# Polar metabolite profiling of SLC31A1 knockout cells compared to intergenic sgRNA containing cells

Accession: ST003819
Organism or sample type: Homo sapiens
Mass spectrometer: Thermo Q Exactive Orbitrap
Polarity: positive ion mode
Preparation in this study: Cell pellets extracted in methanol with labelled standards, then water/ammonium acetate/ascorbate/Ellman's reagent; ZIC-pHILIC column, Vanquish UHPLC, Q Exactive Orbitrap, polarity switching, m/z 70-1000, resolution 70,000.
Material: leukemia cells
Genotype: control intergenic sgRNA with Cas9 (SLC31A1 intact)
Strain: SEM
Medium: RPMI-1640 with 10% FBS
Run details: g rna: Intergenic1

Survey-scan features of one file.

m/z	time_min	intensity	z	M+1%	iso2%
172.060	3.02	4.5e5	-	-	-
160.097	3.02	3.1e5	-	-	-
324.084	3.02	2.5e5	-	-	-
222.087	3.02	2.4e5	-	-	-
270.315	3.04	1.3e6	-	-	-
237.087	3.04	1.0e6	1	13	-
178.050	3.04	4.8e5	-	-	-
321.106	3.04	3.4e5	-	-	-
365.206	3.04	3.0e5	-	-	-
74.060	3.04	2.2e5	-	-	-
90.055	3.06	2.2e6	-	-	-
299.123	3.06	1.9e6	1	12	-
272.076	3.06	9.3e5	-	-	-
254.065	3.06	7.1e5	-	-	-
141.102	3.06	5.9e5	-	-	-
220.081	3.06	5.4e5	-	-	-
343.005	3.06	5.4e5	-	-	-
181.097	3.06	4.7e5	-	-	-
382.997	3.06	3.2e5	-	-	-
192.069	3.06	3.0e5	-	-	-
326.086	3.06	2.7e5	-	-	-
219.076	3.06	2.3e5	-	-	-
269.077	3.06	2.2e5	-	-	-
189.066	3.06	2.2e5	-	-	-
255.097	3.07	2.1e6	1	13	-
165.066	3.07	8.3e5	-	-	-
270.097	3.07	7.8e5	-	-	-
259.045	3.07	6.3e5	-	-	-
259.081	3.07	3.2e5	-	-	-
235.081	3.07	3.1e5	-	-	-
276.107	3.07	2.9e5	-	-	-
249.037	3.07	2.7e5	-	-	-
241.070	3.07	2.5e5	-	-	-
399.064	3.07	2.3e5	-	-	-
145.049	3.07	2.2e5	-	-	-
187.108	3.09	2.1e6	1	9	-
112.039	3.09	1.7e6	-	-	-
267.097	3.09	1.1e6	1	16	-
227.055	3.09	6.8e5	-	-	-
181.049	3.09	6.6e5	-	-	-
352.059	3.09	6.5e5	-	-	-
97.040	3.09	5.8e5	-	-	-
246.170	3.09	5.6e5	-	-	-
194.045	3.09	5.5e5	-	-	-
228.106	3.09	4.8e5	-	-	-
167.093	3.09	3.3e5	-	-	-
254.113	3.09	3.0e5	-	-	-
306.118	3.09	2.9e5	-	-	-
396.085	3.09	2.8e5	-	-	-
271.319	3.09	2.7e5	-	-	-
260.076	3.09	2.4e5	-	-	-
140.082	3.11	8.1e5	-	-	-
199.071	3.11	6.2e5	-	-	-
146.980	3.11	4.6e5	-	-	-
248.134	3.11	3.7e5	-	-	-
157.069	3.11	2.6e5	-	-	-
188.128	3.11	2.4e5	-	-	-
148.039	3.11	2.3e5	-	-	-
151.039	3.11	2.2e5	-	-	-
97.076	3.13	1.8e6	-	-	-
144.982	3.13	1.1e6	-	-	-
102.055	3.13	7.1e5	-	-	-
252.086	3.13	6.5e5	-	-	-
355.063	3.13	6.3e5	-	-	-
214.107	3.13	3.4e5	-	-	-
179.104	3.13	3.1e5	-	-	-
172.097	3.13	2.7e5	-	-	-
240.106	3.13	2.5e5	-	-	-
188.092	3.15	8.2e5	-	-	-
164.082	3.15	7.5e5	-	-	-
157.170	3.15	6.6e5	-	-	-
170.092	3.15	4.0e5	-	-	-
136.076	3.15	2.9e5	-	-	-
280.081	3.15	2.6e5	-	-	-
312.107	3.15	2.6e5	-	-	-
162.055	3.15	2.5e5	-	-	-
252.050	3.15	2.3e5	-	-	-
180.065	3.17	2.0e6	1	10	-
344.097	3.17	8.7e5	-	-	-
314.087	3.17	6.6e5	-	-	-
170.117	3.17	5.9e5	-	-	-
148.097	3.17	4.1e5	-	-	-
240.098	3.17	3.5e5	-	-	-
261.060	3.17	3.0e5	-	-	-
238.107	3.17	2.8e5	-	-	-
300.107	3.17	2.8e5	-	-	-
250.093	3.17	2.4e5	-	-	-
259.092	3.17	2.3e5	-	-	-
297.107	3.19	5.7e5	-	-	-
136.087	3.19	4.9e5	-	-	-
239.175	3.19	4.6e5	-	-	-
164.070	3.19	4.0e5	-	-	-
194.092	3.19	3.5e5	-	-	-
189.076	3.19	3.5e5	-	-	-
173.044	3.19	2.4e5	-	-	-
200.055	3.21	1.9e6	1	12	-
176.092	3.21	1.6e6	1	8	-
85.076	3.21	1.2e6	-	-	-
202.107	3.21	6.4e5	-	-	-
172.054	3.21	4.2e5	-	-	-
309.108	3.21	3.0e5	-	-	-
142.123	3.21	2.7e5	-	-	-
179.093	3.21	2.3e5	-	-	-
190.107	3.23	9.2e5	-	-	-
154.050	3.23	7.1e5	-	-	-
248.113	3.23	6.9e5	-	-	-
177.077	3.23	3.9e5	-	-	-
313.102	3.23	2.8e5	-	-	-
529.234	3.23	2.5e5	-	-	-
253.082	3.23	2.4e5	-	-	-
224.055	3.25	8.6e5	-	-	-
218.102	3.25	5.8e5	-	-	-
271.128	3.25	4.0e5	-	-	-
271.092	3.25	3.8e5	-	-	-
184.108	3.25	3.3e5	-	-	-
255.170	3.25	2.6e5	-	-	-
190.097	3.27	1.9e6	1	12	-
128.071	3.27	9.5e5	-	-	-
108.044	3.27	7.3e5	-	-	-
216.086	3.27	7.1e5	-	-	-
114.068	3.27	4.3e5	-	-	-
116.071	3.27	3.1e5	-	-	-
80.049	3.27	2.8e5	-	-	-
327.118	3.27	2.7e5	-	-	-
137.034	3.27	2.3e5	-	-	-
211.108	3.29	4.5e5	-	-	-
286.092	3.29	4.4e5	-	-	-
210.040	3.29	3.2e5	-	-	-
417.195	3.29	2.3e5	-	-	-
142.050	3.31	1.2e6	-	-	-
242.066	3.31	1.0e6	-	-	-
166.097	3.31	6.3e5	-	-	-
155.045	3.31	3.2e5	-	-	-
247.081	3.31	2.5e5	-	-	-
236.103	3.31	2.4e5	-	-	-
499.882	3.31	2.2e5	-	-	-
158.081	3.32	1.6e6	-	-	-
215.055	3.32	5.1e5	-	-	-
500.875	3.32	3.2e5	-	-	-
693.991	3.32	2.9e5	-	-	-
457.201	3.32	2.3e5	-	-	-
224.103	3.32	2.3e5	-	-	-
216.106	3.32	2.3e5	-	-	-
482.905	3.34	1.8e6	-	-	-
942.818	3.34	3.8e5	-	-	-
254.102	3.34	3.1e5	-	-	-
264.107	3.34	2.3e5	-	-	-
498.879	3.36	1.2e6	-	-	-
355.144	3.36	4.1e5	-	-	-
126.066	3.36	3.6e5	-	-	-
206.102	3.36	3.5e5	-	-	-
484.900	3.36	3.3e5	-	-	-
631.028	3.36	3.0e5	-	-	-
155.034	3.36	2.9e5	-	-	-
311.123	3.36	2.7e5	-	-	-
301.136	3.36	2.6e5	-	-	-
242.284	3.36	2.5e5	-	-	-
284.076	3.36	2.4e5	-	-	-
120.068	3.38	1.2e6	-	-	-
253.118	3.38	3.9e5	-	-	-
244.118	3.38	2.3e5	-	-	-
73.076	3.38	2.2e5	-	-	-
230.066	3.40	1.0e6	-	-	-
211.140	3.40	3.3e5	-	-	-
170.045	3.42	2.0e6	-	-	-
208.108	3.42	1.6e6	1	11	-
185.045	3.42	6.5e5	-	-	-
167.034	3.42	5.2e5	-	-	-
199.060	3.42	5.0e5	-	-	-
311.073	3.44	2.2e6	1	14	-
272.060	3.44	5.6e5	-	-	-
185.121	3.44	4.5e5	-	-	-
185.073	3.44	4.5e5	-	-	-
154.044	3.44	3.2e5	-	-	-
326.125	3.44	2.7e5	-	-	-
160.087	3.44	2.3e5	-	-	-
244.093	3.44	2.3e5	-	-	-
185.158	3.46	1.9e6	1	11	-
185.081	3.46	1.7e6	-	-	-
342.134	3.46	1.3e6	-	-	-
119.060	3.46	1.3e6	-	-	-
193.061	3.46	5.5e5	-	-	-
198.087	3.46	5.1e5	-	-	-
138.079	3.46	4.2e5	-	-	-
376.165	3.46	3.8e5	-	-	-
74.096	3.46	3.0e5	-	-	-
221.103	3.46	2.6e5	-	-	-
223.119	3.46	2.3e5	-	-	-
215.074	3.46	2.3e5	-	-	-
266.113	3.46	2.2e5	-	-	-
377.162	3.48	1.2e6	1	23	-
263.069	3.48	9.0e5	-	-	-
190.071	3.48	6.3e5	-	-	-
204.123	3.48	6.0e5	-	-	-
148.060	3.48	5.1e5	-	-	-
167.074	3.48	4.6e5	-	-	-
168.079	3.48	4.4e5	-	-	-
130.050	3.48	3.6e5	-	-	-
367.042	3.48	3.3e5	-	-	-
134.081	3.48	2.3e5	-	-	-
